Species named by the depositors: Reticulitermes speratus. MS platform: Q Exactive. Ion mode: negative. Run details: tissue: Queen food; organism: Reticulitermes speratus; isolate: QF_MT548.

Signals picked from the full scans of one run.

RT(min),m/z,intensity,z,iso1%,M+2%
11.48,511.7950,2.2e5,-,-,-
11.48,469.7835,1.6e5,-,-,-
11.48,500.7874,1.2e5,-,-,-
12.11,339.2016,5.2e5,1,20,5
12.35,500.7874,1.2e5,-,-,-
12.35,511.7952,1.1e5,1,30,-
12.35,469.7838,9.9e4,-,-,-
14.04,469.7838,4.0e5,1,12,-
14.04,500.7875,2.3e5,-,-,-
14.04,511.7953,2.0e5,1,24,-
14.04,529.8058,1.7e5,-,-,-
14.10,348.8612,1.2e5,-,-,-
14.57,348.8612,1.3e5,-,-,-
14.57,511.7952,1.0e5,1,32,-
14.99,469.7837,1.2e6,-,-,-
14.99,500.7876,9.7e5,-,-,-
14.99,352.8556,6.7e5,1,8,-
14.99,511.7953,6.4e5,1,20,-
14.99,498.7898,1.9e5,-,-,-
14.99,507.8009,1.9e5,-,-,-
14.99,348.8613,1.8e5,-,-,-
14.99,496.7932,1.3e5,-,-,-
14.99,390.8730,1.3e5,1,29,-
14.99,509.8006,1.2e5,-,-,-
15.13,511.7951,6.1e5,-,-,-
15.13,469.7838,5.7e5,-,-,-
15.13,500.7872,5.4e5,-,-,-
15.13,498.7894,1.2e5,-,-,-
15.27,500.7869,8.0e6,-,-,-
15.27,469.7833,7.7e6,-,-,-
15.27,511.7946,3.9e6,1,23,-
15.27,352.8556,3.7e6,1,8,-
15.27,529.8054,3.1e6,-,-,-
15.27,498.7905,1.8e6,-,-,-
15.27,496.7940,1.0e6,-,-,-
15.27,348.8617,1.0e6,-,-,-
15.27,390.8732,9.4e5,-,-,-
15.27,507.8012,9.2e5,-,-,-
15.27,509.8006,7.8e5,1,16,-
15.27,366.9081,5.5e5,1,11,-
